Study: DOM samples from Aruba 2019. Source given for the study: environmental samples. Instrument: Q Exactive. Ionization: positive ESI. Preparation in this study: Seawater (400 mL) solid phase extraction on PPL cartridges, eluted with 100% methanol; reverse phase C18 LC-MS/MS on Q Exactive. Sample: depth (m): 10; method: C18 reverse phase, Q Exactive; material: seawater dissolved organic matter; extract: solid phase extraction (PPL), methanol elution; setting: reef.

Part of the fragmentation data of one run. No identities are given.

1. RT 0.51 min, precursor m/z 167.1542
strong (>30%): 84.9602 167.1541
medium (5-30%): 102.9705 120.9809 143.9967
weak (<5%): 83.0609 107.0859 121.0650 121.1012 125.0709 125.9862 126.1280 138.9914 139.1227 149.0596

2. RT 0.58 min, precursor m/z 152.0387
strong (>30%): 101.0255 129.0205
medium (5-30%): 83.0149 87.9939 100.0247 105.0036 106.0043 111.0098 119.0360 128.0193 147.0310
weak (<5%): 82.0143 86.9932 110.0090 118.0351 123.0141 124.0147 146.0294 149.0080 152.0364

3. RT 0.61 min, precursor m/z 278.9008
strong (>30%): 164.9205
medium (5-30%): 80.9484 82.9453 128.0194 261.1239
weak (<5%): 95.0498 96.9223 100.0761 102.0919 110.0085 112.0757 116.0709 117.9907 120.0807 124.8971 126.8955 149.0231 217.1333 233.0996 236.0751 243.1131 255.9013 256.0371 261.0874 262.1087

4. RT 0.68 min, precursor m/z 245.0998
strong (>30%): 245.0996
medium (5-30%): 80.9484 82.9454 128.0194 198.9259 216.9366 221.9419
weak (<5%): 86.9933 99.0448 100.0248 105.0038 107.0410 110.0092 114.0913 126.8954 146.0299 180.9597 186.1001 187.0578 209.0923 213.0726 216.9157 221.9833 227.0833 227.1018 228.1402 230.0893 239.9523

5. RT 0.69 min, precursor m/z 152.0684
strong (>30%): 101.0255 129.0204
medium (5-30%): 83.0149 86.0605 87.9939 100.0247 105.0036 106.0043 107.9602 111.0098 119.0360 128.0193 147.0309 152.0692
weak (<5%): 82.0143 84.0450 86.9932 110.0090 110.0604 118.0352 119.9879 120.0657 123.0139 124.0148 134.0601 134.0812 137.9984 146.0295

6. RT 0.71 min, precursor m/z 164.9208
strong (>30%): 137.0117 164.9200
medium (5-30%): 100.0248 101.0254 119.0191 142.0350 155.0221
weak (<5%): 79.0216 80.9483 81.0173 82.0142 83.0150 85.0592 87.0547 97.0651 101.0085 103.0244 104.0706 105.0035 114.0400 118.0350 119.0369 123.9542 124.0241 128.0192 142.0253 146.9958 160.0452

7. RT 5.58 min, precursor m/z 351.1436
strong (>30%): 287.1283 287.1641 315.1595 333.1338 333.1705 351.1417
medium (5-30%): 107.0857 133.1011 135.0807 145.1013 157.1011 159.1169 161.0961 171.1168 173.0962 183.1168 185.0963 187.1118 199.1123 213.1269 227.1065 229.1224 241.1226 245.1169 259.1330 269.1538 305.1395 315.1229

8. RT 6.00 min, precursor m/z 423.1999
strong (>30%): 423.2008
medium (5-30%): 83.0499 93.0704 95.0497 105.0702 107.0860 109.0652 109.1017 133.1015 147.0809 149.0965 157.1014 159.0810 161.0967 171.1174 173.0967 187.1120 229.1230 267.1404 281.1548 299.1645 313.1806 341.1763 359.1871 387.1852 388.1842 405.1519 405.1957

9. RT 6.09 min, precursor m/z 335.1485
strong (>30%): 181.0496 335.1474
medium (5-30%): 105.0705 107.0859 119.0858 133.1008 145.1013 157.1013 159.1166 171.1168 173.0952 183.1164 197.1330 201.1278 215.1063 225.1271 229.1226 243.1369 257.1176 257.1538 271.1069 271.1335 271.1660 289.1443 299.1281 299.1644 317.1384 317.1756

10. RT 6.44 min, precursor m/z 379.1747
strong (>30%): 361.1639 379.1732
medium (5-30%): 81.0704 95.0860 105.0702 107.0859 109.0652 119.0858 121.1015 123.0809 133.1011 145.1015 157.1013 159.1175 161.0964 171.1169 173.0967 187.1120 189.0914 255.1364 269.1527 287.1646 297.1489 315.1590 333.1697 343.1538 361.2019 362.1633

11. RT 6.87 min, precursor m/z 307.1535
strong (>30%): 289.1802 307.1525
medium (5-30%): 95.0860 105.0705 107.0860 109.0654 109.1014 119.0855 123.0805 145.1012 151.0754 157.1013 159.1169 171.1170 173.0958 173.1329 175.1120 187.1115 187.1479 189.1270 201.1271 207.1375 243.1381 243.1743 261.1479 271.1354 271.1689 289.1436

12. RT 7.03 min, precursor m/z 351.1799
strong (>30%): 101.0601 287.1642 315.1588 333.1691 351.1783
medium (5-30%): 93.0704 105.0701 107.0857 109.0650 119.0855 121.1013 123.0804 133.1013 145.1015 157.1011 159.1167 161.0961 171.1170 173.0961 173.1326 217.1227 227.1433 245.1543 259.1696 269.1529 305.1710 315.1953 333.2051

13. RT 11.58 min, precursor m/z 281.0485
strong (>30%): 122.1632 194.2242 266.9988 281.0523
